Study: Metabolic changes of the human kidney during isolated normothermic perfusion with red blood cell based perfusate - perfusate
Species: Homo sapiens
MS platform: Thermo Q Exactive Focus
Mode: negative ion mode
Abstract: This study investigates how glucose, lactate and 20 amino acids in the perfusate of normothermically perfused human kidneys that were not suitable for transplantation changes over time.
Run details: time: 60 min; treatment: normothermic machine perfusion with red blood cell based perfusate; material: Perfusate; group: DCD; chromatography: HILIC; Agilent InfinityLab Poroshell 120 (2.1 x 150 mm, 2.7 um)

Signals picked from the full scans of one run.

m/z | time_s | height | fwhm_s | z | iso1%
147.946 | 94 | 5.4e4 | 13 | - | -
169.025 | 94 | 5.1e4 | 10 | - | -
119.000 | 94 | 3.5e4 | 22 | - | -
368.081 | 94 | 1.4e5 | 14 | - | -
304.078 | 94 | 4.4e4 | 13 | - | -
392.042 | 94 | 3.1e4 | 9 | - | -
224.032 | 95 | 5.5e4 | 3 | - | -
235.953 | 95 | 3.8e4 | 13 | - | -
143.008 | 95 | 3.5e4 | 11 | - | -
142.996 | 95 | 3.3e4 | 6 | - | -
217.878 | 95 | 3.2e4 | 5 | - | -
181.009 | 95 | 5.9e4 | 12 | - | -
232.979 | 95 | 4.2e4 | 12 | - | -
235.973 | 96 | 9.5e4 | 17 | - | -
192.856 | 96 | 3.6e4 | 5 | - | -
121.039 | 96 | 1.0e5 | 25 | - | -
142.917 | 96 | 6.2e4 | 13 | - | -
364.055 | 96 | 5.3e4 | 13 | - | -
242.061 | 96 | 3.4e4 | 8 | - | -
247.990 | 97 | 1.1e5 | 13 | - | -
428.103 | 97 | 7.6e4 | 14 | - | -
201.822 | 97 | 5.4e4 | 9 | - | -
119.069 | 97 | 3.6e4 | 21 | - | -
243.124 | 97 | 3.2e4 | 9 | - | -
143.991 | 97 | 3.1e4 | 10 | - | -
143.062 | 97 | 3.8e4 | 8 | - | -
145.098 | 97 | 3.6e4 | 12 | - | -
253.144 | 97 | 3.3e4 | 6 | - | -
213.124 | 97 | 3.2e4 | 11 | - | -
178.815 | 97 | 2.3e5 | 10 | - | -
103.040 | 97 | 1.6e5 | 20 | - | -
101.024 | 97 | 1.3e5 | 19 | - | -
227.041 | 97 | 1.1e5 | 15 | - | -
225.110 | 97 | 7.4e4 | 5 | - | -
171.066 | 97 | 5.0e4 | 16 | - | -
164.056 | 97 | 4.8e4 | 17 | - | -
145.114 | 97 | 4.7e4 | 9 | - | -
124.040 | 97 | 3.5e4 | 14 | - | -
176.817 | 98 | 1.4e5 | 10 | - | -
330.091 | 98 | 1.1e5 | 4 | - | -
490.176 | 98 | 7.3e4 | 4 | - | -
173.072 | 98 | 5.7e4 | 29 | - | -
398.971 | 98 | 5.0e4 | 3 | - | -
163.076 | 98 | 4.3e4 | 10 | - | -
123.012 | 98 | 4.3e4 | 13 | - | -
199.823 | 98 | 4.3e4 | 9 | - | -
518.151 | 98 | 4.2e4 | 8 | - | -
197.031 | 98 | 4.0e4 | 8 | - | -
384.022 | 98 | 3.9e4 | 7 | - | -
143.153 | 98 | 3.7e4 | 9 | - | -
133.087 | 98 | 3.6e4 | 6 | - | -
139.076 | 98 | 3.1e4 | 7 | - | -
149.024 | 98 | 3.1e4 | 17 | - | -
255.055 | 98 | 1.4e5 | 8 | - | -
92.034 | 98 | 7.9e4 | 31 | - | -
268.031 | 98 | 4.8e4 | 9 | - | -
101.981 | 98 | 3.5e4 | 10 | - | -
472.166 | 98 | 3.1e4 | 7 | - | -
173.118 | 98 | 1.1e5 | 9 | - | -
125.900 | 98 | 6.9e4 | 4 | - | -
348.104 | 98 | 6.8e4 | 4 | - | -
127.040 | 98 | 5.0e4 | 15 | - | -
215.165 | 98 | 4.1e4 | 8 | - | -
168.019 | 98 | 3.1e4 | 7 | - | -
159.156 | 99 | 1.3e5 | 2 | - | -
113.022 | 99 | 1.1e5 | 15 | - | -
123.027 | 99 | 4.7e4 | 13 | - | -
114.020 | 99 | 3.9e4 | 14 | - | -
203.109 | 99 | 3.3e4 | 2 | - | -
180.813 | 99 | 1.1e5 | 11 | - | -
143.021 | 99 | 6.9e4 | 17 | - | -
180.999 | 99 | 5.2e4 | 14 | - | -
137.035 | 99 | 1.0e5 | 17 | - | -
224.096 | 99 | 3.1e4 | 16 | - | -
168.999 | 100 | 7.0e4 | 9 | - | -
125.900 | 100 | 6.5e4 | 4 | - | -
143.035 | 100 | 4.3e4 | 19 | - | -
254.961 | 100 | 4.0e4 | 11 | - | -
217.878 | 100 | 3.5e4 | 5 | - | -
129.019 | 101 | 2.5e5 | 23 | - | -
127.001 | 101 | 2.0e5 | 21 | - | -
115.004 | 101 | 2.3e5 | 21 | - | -
172.106 | 101 | 3.1e4 | 9 | - | -
446.188 | 102 | 1.2e5 | 4 | 1 | 18
360.115 | 102 | 9.3e4 | 16 | - | -
255.090 | 102 | 7.7e4 | 4 | - | -
223.019 | 102 | 5.6e4 | 8 | - | -
289.165 | 102 | 4.8e4 | 4 | - | -
327.198 | 102 | 4.5e4 | 2 | - | -
244.080 | 102 | 4.2e4 | 5 | - | -
203.109 | 102 | 3.7e4 | 3 | - | -
247.118 | 102 | 3.4e4 | 4 | - | -
220.009 | 102 | 3.1e4 | 2 | - | -
153.055 | 102 | 3.0e4 | 10 | - | -
241.106 | 102 | 1.9e5 | 3 | - | -
201.113 | 102 | 1.1e5 | 8 | - | -
236.971 | 102 | 1.0e5 | 18 | - | -
332.084 | 102 | 9.8e4 | 22 | - | -
174.059 | 102 | 9.3e4 | 7 | - | -
139.113 | 102 | 7.9e4 | 4 | - | -
145.087 | 102 | 7.5e4 | 9 | - | -
213.110 | 102 | 4.3e4 | 7 | - | -
243.085 | 102 | 4.2e4 | 7 | - | -
244.119 | 102 | 4.0e4 | 8 | - | -
188.075 | 102 | 3.9e4 | 7 | - | -
254.015 | 102 | 3.8e4 | 11 | - | -
300.094 | 102 | 3.6e4 | 13 | - | -
207.101 | 102 | 3.4e4 | 2 | - | -
113.061 | 102 | 3.1e4 | 6 | - | -
140.919 | 103 | 6.5e4 | 11 | - | -
105.019 | 103 | 6.3e4 | 19 | - | -
190.859 | 103 | 8.8e4 | 8 | - | -
192.856 | 103 | 5.9e4 | 8 | - | -
136.863 | 104 | 1.8e5 | 11 | - | -
125.900 | 104 | 6.0e4 | 4 | - | -
208.934 | 104 | 3.5e4 | 9 | - | -
229.119 | 104 | 7.0e4 | 12 | - | -
287.082 | 104 | 5.3e4 | 4 | - | -
167.837 | 104 | 1.4e5 | 11 | - | -
243.135 | 104 | 3.6e4 | 18 | - | -
169.834 | 105 | 1.8e5 | 11 | - | -
171.831 | 105 | 9.7e4 | 11 | - | -
218.876 | 105 | 1.9e5 | 6 | - | -
193.854 | 105 | 1.7e5 | 8 | - | -
220.873 | 105 | 6.3e4 | 6 | - | -
245.894 | 106 | 1.6e5 | 8 | - | -
214.022 | 106 | 8.8e4 | 28 | - | -
344.037 | 106 | 5.8e4 | 7 | - | -
195.851 | 106 | 4.0e4 | 9 | - | -
240.064 | 106 | 4.4e4 | 5 | - | -
143.868 | 107 | 4.6e4 | 9 | - | -
235.809 | 107 | 3.4e4 | 9 | - | -
125.900 | 107 | 4.6e4 | 7 | - | -
178.844 | 108 | 7.2e4 | 16 | - | -
407.033 | 108 | 4.8e4 | 12 | - | -
138.890 | 109 | 7.8e4 | 9 | - | -
180.842 | 110 | 7.2e4 | 15 | - | -
164.091 | 110 | 4.9e4 | 30 | - | -
153.992 | 110 | 3.1e4 | 16 | - | -
215.138 | 110 | 3.7e4 | 28 | - | -
159.076 | 111 | 6.9e4 | 42 | - | -
194.093 | 112 | 4.3e4 | 16 | - | -
210.088 | 112 | 1.4e5 | 11 | - | -
153.868 | 112 | 8.0e4 | 7 | - | -
208.921 | 112 | 6.0e4 | 9 | - | -
161.072 | 112 | 3.8e4 | 25 | - | -
192.078 | 112 | 3.6e4 | 15 | - | -
180.078 | 112 | 4.6e4 | 14 | - | -
155.865 | 113 | 4.7e4 | 7 | - | -
125.900 | 113 | 3.1e4 | 4 | - | -
121.944 | 113 | 1.8e5 | 19 | - | -
165.894 | 113 | 8.0e4 | 8 | - | -
163.896 | 113 | 7.6e4 | 9 | - | -
235.120 | 113 | 5.1e4 | 15 | - | -
208.789 | 113 | 4.3e4 | 9 | - | -
362.041 | 114 | 1.1e5 | 9 | - | -
177.905 | 114 | 5.3e4 | 8 | - | -
179.902 | 114 | 3.6e4 | 13 | - | -
216.853 | 115 | 2.3e5 | 7 | - | -
256.994 | 115 | 7.7e4 | 14 | - | -
191.107 | 115 | 3.6e4 | 29 | - | -
174.887 | 115 | 1.4e5 | 10 | - | -
336.070 | 115 | 1.1e5 | 9 | - | -
128.950 | 115 | 8.4e4 | 9 | - | -
152.939 | 115 | 6.2e4 | 9 | - | -
154.947 | 115 | 5.0e4 | 5 | - | -
232.979 | 115 | 5.0e4 | 6 | - | -
176.884 | 115 | 4.7e4 | 10 | - | -
217.854 | 115 | 4.7e4 | 14 | - | -
258.991 | 115 | 3.9e4 | 13 | - | -
368.082 | 115 | 3.3e4 | 4 | - | -
220.976 | 115 | 3.1e4 | 4 | - | -
124.984 | 115 | 1.0e5 | 12 | - | -
113.926 | 115 | 9.8e4 | 7 | - | -
118.969 | 115 | 8.9e4 | 10 | - | -
186.973 | 115 | 4.4e4 | 4 | - | -
95.980 | 115 | 4.0e4 | 8 | - | -
338.067 | 115 | 3.7e4 | 9 | - | -
131.944 | 116 | 1.7e5 | 8 | - | -
100.933 | 116 | 1.6e5 | 9 | - | -
151.043 | 116 | 1.1e5 | 32 | - | -
176.983 | 116 | 9.2e4 | 6 | - | -
201.906 | 116 | 5.3e4 | 11 | - | -
201.017 | 116 | 3.5e4 | 6 | - | -
404.058 | 116 | 3.2e4 | 6 | - | -
173.957 | 116 | 3.1e4 | 5 | - | -
187.097 | 116 | 3.1e4 | 4 | - | -
404.014 | 116 | 8.5e4 | 10 | - | -
249.099 | 116 | 4.5e4 | 7 | - | -
133.923 | 116 | 3.6e4 | 6 | - | -
119.976 | 116 | 3.2e4 | 9 | - | -
340.202 | 116 | 6.3e4 | 7 | - | -
223.020 | 116 | 4.5e4 | 5 | - | -
280.070 | 116 | 4.2e4 | 8 | - | -
156.001 | 117 | 2.4e5 | 8 | - | -
241.106 | 117 | 1.6e5 | 6 | - | -
156.005 | 117 | 1.1e5 | 8 | - | -
76.970 | 117 | 3.6e4 | 7 | - | -
156.998 | 117 | 1.7e5 | 8 | - | -
120.035 | 117 | 1.0e5 | 8 | - | -
160.046 | 117 | 5.4e4 | 7 | - | -
116.962 | 117 | 3.9e4 | 8 | - | -
157.062 | 117 | 3.7e4 | 5 | - | -
205.159 | 118 | 1.7e5 | 23 | - | -
99.925 | 118 | 5.0e4 | 11 | - | -
255.090 | 118 | 2.0e5 | 7 | - | -
217.034 | 118 | 8.3e4 | 6 | - | -
221.067 | 118 | 7.2e4 | 3 | - | -
157.006 | 118 | 6.5e4 | 8 | - | -
207.012 | 118 | 6.3e4 | 6 | - | -
254.997 | 118 | 6.1e4 | 12 | - | -
136.991 | 118 | 4.9e4 | 8 | - | -
151.061 | 118 | 4.0e4 | 6 | - | -
428.102 | 118 | 4.0e4 | 4 | - | -
312.172 | 119 | 9.0e4 | 7 | - | -
180.033 | 119 | 7.1e4 | 7 | - | -
229.020 | 119 | 3.4e4 | 6 | - | -
233.918 | 119 | 5.1e4 | 17 | - | -
194.049 | 119 | 5.0e4 | 8 | - | -
422.117 | 119 | 4.5e4 | 6 | - | -
158.049 | 119 | 1.6e5 | 8 | - | -
166.022 | 119 | 1.2e5 | 12 | - | -
197.038 | 119 | 6.3e4 | 11 | - | -
231.019 | 119 | 3.4e4 | 5 | - | -
171.012 | 120 | 1.1e5 | 4 | - | -
215.032 | 120 | 9.6e4 | 9 | - | -
305.248 | 120 | 9.3e4 | 2 | - | -
185.049 | 120 | 5.5e4 | 7 | - | -
133.992 | 120 | 5.2e4 | 4 | - | -
235.973 | 120 | 4.7e4 | 7 | - | -
222.080 | 120 | 1.9e5 | 8 | - | -
363.251 | 120 | 1.5e5 | 2 | - | -
367.358 | 120 | 1.5e5 | 3 | 1 | 28
309.280 | 120 | 1.2e5 | 3 | - | -
295.264 | 120 | 7.9e4 | 2 | - | -
199.064 | 120 | 7.4e4 | 7 | - | -
239.129 | 120 | 6.1e4 | 7 | - | -
381.373 | 120 | 6.1e4 | 3 | - | -
342.270 | 120 | 5.4e4 | 2 | - | -
568.333 | 120 | 4.5e4 | 2 | - | -
202.997 | 120 | 4.3e4 | 3 | - | -
270.088 | 120 | 4.3e4 | 10 | - | -
353.342 | 120 | 4.1e4 | 2 | - | -
212.839 | 120 | 3.7e4 | 22 | - | -
243.062 | 120 | 3.5e4 | 6 | - | -
235.915 | 120 | 3.0e4 | 12 | - | -
311.295 | 120 | 2.6e5 | 3 | 1 | 20
343.266 | 120 | 2.2e5 | 2 | 1 | 19
327.232 | 120 | 1.9e5 | 2 | 1 | 27
297.153 | 120 | 1.8e5 | 8 | 1 | 20
171.008 | 120 | 1.7e5 | 8 | - | -
111.020 | 120 | 1.5e5 | 46 | - | -
236.096 | 120 | 1.3e5 | 7 | - | -
365.267 | 120 | 1.3e5 | 3 | - | -
341.269 | 120 | 1.3e5 | 3 | - | -
94.990 | 120 | 1.2e5 | 8 | - | -
124.991 | 120 | 1.2e5 | 8 | - | -
140.986 | 120 | 1.1e5 | 10 | - | -
339.208 | 120 | 1.1e5 | 2 | - | -
344.286 | 120 | 1.0e5 | 2 | - | -
307.264 | 120 | 8.7e4 | 3 | - | -
339.326 | 120 | 8.0e4 | 4 | - | -
446.188 | 120 | 8.0e4 | 7 | - | -
277.059 | 120 | 7.8e4 | 9 | - | -
297.279 | 120 | 7.7e4 | 3 | - | -
301.217 | 120 | 7.2e4 | 2 | - | -
395.389 | 120 | 6.9e4 | 2 | - | -
341.250 | 120 | 6.4e4 | 2 | - | -
199.035 | 120 | 6.4e4 | 10 | - | -
110.976 | 120 | 5.4e4 | 8 | - | -
341.205 | 120 | 5.0e4 | 3 | - | -
399.220 | 120 | 4.8e4 | 2 | - | -
186.044 | 120 | 4.4e4 | 5 | - | -
363.209 | 120 | 4.4e4 | 1 | - | -
88.004 | 120 | 4.2e4 | 8 | - | -
192.033 | 120 | 4.0e4 | 5 | - | -
361.235 | 120 | 3.9e4 | 1 | - | -
202.960 | 120 | 3.4e4 | 7 | - | -
375.220 | 121 | 2.9e5 | 2 | 1 | 19
339.199 | 121 | 2.7e5 | 8 | - | -
343.284 | 121 | 2.0e5 | 2 | - | -
213.964 | 121 | 1.7e5 | 8 | - | -
341.222 | 121 | 1.5e5 | 2 | - | -
250.112 | 121 | 1.1e5 | 3 | - | -
315.041 | 121 | 1.1e5 | 8 | - | -
97.965 | 121 | 9.6e4 | 12 | - | -
225.069 | 121 | 9.1e4 | 3 | - | -
329.269 | 121 | 8.9e4 | 2 | - | -
329.922 | 121 | 8.7e4 | 10 | - | -
309.174 | 121 | 8.6e4 | 8 | - | -
210.842 | 121 | 8.3e4 | 20 | - | -
565.520 | 121 | 7.3e4 | 2 | - | -
137.024 | 121 | 7.2e4 | 3 | - | -
219.058 | 121 | 6.9e4 | 8 | - | -
268.801 | 121 | 6.9e4 | 6 | - | -
197.060 | 121 | 6.8e4 | 8 | - | -
365.236 | 121 | 6.8e4 | 2 | - | -
570.350 | 121 | 6.5e4 | 2 | - | -
378.312 | 121 | 6.1e4 | 2 | - | -
105.019 | 121 | 5.6e4 | 12 | - | -
270.798 | 121 | 5.3e4 | 13 | - | -
353.200 | 121 | 4.6e4 | 8 | - | -
295.107 | 121 | 4.4e4 | 5 | - | -
445.190 | 121 | 4.3e4 | 2 | - | -
171.061 | 121 | 4.2e4 | 11 | - | -
119.980 | 121 | 3.9e4 | 6 | - | -
217.029 | 121 | 3.6e4 | 8 | - | -
331.264 | 121 | 3.6e4 | 1 | - | -
309.087 | 121 | 3.5e4 | 6 | - | -
278.073 | 121 | 3.4e4 | 10 | - | -
434.892 | 121 | 3.1e4 | 5 | - | -
337.235 | 121 | 2.7e5 | 2 | 1 | 21
313.191 | 121 | 2.5e5 | 2 | - | -
511.473 | 121 | 2.5e5 | 2 | 1 | 41
349.204 | 121 | 2.2e5 | 2 | - | -
150.886 | 121 | 2.0e5 | 19 | - | -
539.504 | 121 | 1.7e5 | 2 | - | -
301.238 | 121 | 1.6e5 | 3 | - | -
289.193 | 121 | 1.3e5 | 2 | - | -
542.319 | 121 | 1.3e5 | 2 | - | -
537.488 | 121 | 1.2e5 | 2 | - | -
192.990 | 121 | 1.2e5 | 7 | - | -
337.205 | 121 | 8.6e4 | 2 | - | -
131.957 | 121 | 5.5e4 | 9 | - | -
332.173 | 121 | 4.9e4 | 2 | - | -
194.987 | 121 | 4.8e4 | 5 | - | -
266.804 | 121 | 4.6e4 | 8 | - | -
258.921 | 121 | 3.9e4 | 6 | - | -
290.347 | 121 | 2.8e5 | 2 | - | -
280.992 | 121 | 2.0e5 | 2 | - | -
217.061 | 121 | 1.9e5 | 8 | - | -
349.352 | 121 | 1.8e5 | 2 | - | -
327.253 | 121 | 1.7e5 | 2 | - | -
239.201 | 121 | 1.6e5 | 2 | - | -
510.611 | 121 | 1.5e5 | 1 | - | -
338.961 | 121 | 1.0e5 | 2 | - | -
169.063 | 121 | 1.0e5 | 11 | - | -
323.189 | 121 | 9.8e4 | 2 | - | -
152.002 | 121 | 9.4e4 | 3 | - | -
336.374 | 121 | 9.3e4 | 2 | - | -
279.994 | 121 | 6.5e4 | 3 | - | -
289.341 | 121 | 6.2e4 | 1 | - | -
208.845 | 121 | 6.2e4 | 19 | - | -
187.028 | 121 | 5.7e4 | 2 | - | -
313.238 | 121 | 5.6e4 | 3 | - | -
425.363 | 121 | 4.7e4 | 8 | - | -
397.332 | 121 | 4.7e4 | 2 | - | -
251.201 | 121 | 4.1e4 | 2 | - | -
157.976 | 121 | 4.1e4 | 9 | - | -
205.124 | 121 | 3.4e4 | 10 | - | -
225.186 | 122 | 2.4e5 | 2 | - | -
213.186 | 122 | 2.1e5 | 2 | - | -
239.095 | 122 | 1.8e5 | 8 | - | -
229.058 | 122 | 1.7e5 | 4 | - | -
313.386 | 122 | 1.6e5 | 2 | - | -
225.111 | 122 | 1.2e5 | 12 | - | -
399.348 | 122 | 1.1e5 | 2 | - | -
187.097 | 122 | 9.7e4 | 3 | - | -
292.344 | 122 | 9.4e4 | 2 | - | -
312.329 | 122 | 8.8e4 | 2 | - | -
248.080 | 122 | 8.5e4 | 2 | - | -
326.048 | 122 | 8.4e4 | 10 | - | -
251.352 | 122 | 8.3e4 | 2 | - | -
300.376 | 122 | 6.8e4 | 2 | - | -
173.082 | 122 | 6.6e4 | 3 | - | -
299.222 | 122 | 6.4e4 | 3 | - | -
398.486 | 122 | 6.4e4 | 1 | - | -
214.047 | 122 | 5.8e4 | 4 | - | -
287.222 | 122 | 5.7e4 | 2 | - | -
225.062 | 122 | 5.7e4 | 6 | - | -
238.343 | 122 | 5.6e4 | 2 | - | -
439.969 | 122 | 5.5e4 | 17 | - | -
302.984 | 122 | 5.4e4 | 2 | - | -
369.300 | 122 | 4.4e4 | 2 | - | -
333.220 | 122 | 4.4e4 | 2 | - | -
357.003 | 122 | 4.0e4 | 5 | - | -
340.958 | 122 | 3.9e4 | 2 | - | -
263.023 | 122 | 3.7e4 | 1 | - | -
341.194 | 122 | 3.3e4 | 7 | - | -
272.063 | 122 | 1.3e5 | 10 | - | -
108.902 | 122 | 9.7e4 | 11 | - | -
154.881 | 122 | 7.5e4 | 15 | - | -
201.066 | 122 | 6.7e4 | 9 | - | -
110.899 | 122 | 6.1e4 | 13 | - | -
384.007 | 122 | 4.7e4 | 5 | - | -
99.972 | 122 | 3.6e4 | 3 | - | -
222.314 | 122 | 3.2e4 | 2 | - | -
116.004 | 122 | 2.2e5 | 108 | - | -
152.883 | 122 | 2.1e5 | 18 | - | -
185.154 | 122 | 1.5e5 | 3 | - | -
118.001 | 122 | 1.3e5 | 108 | - | -
145.050 | 122 | 1.2e5 | 3 | - | -
241.012 | 122 | 1.2e5 | 4 | - | -
437.972 | 122 | 7.4e4 | 8 | - | -
231.921 | 122 | 4.5e4 | 15 | - | -
117.983 | 122 | 4.4e4 | 10 | - | -
226.966 | 122 | 4.2e4 | 12 | - | -
150.075 | 122 | 3.8e4 | 48 | - | -
297.243 | 123 | 2.2e5 | 3 | 1 | 19
243.009 | 123 | 5.4e4 | 3 | - | -
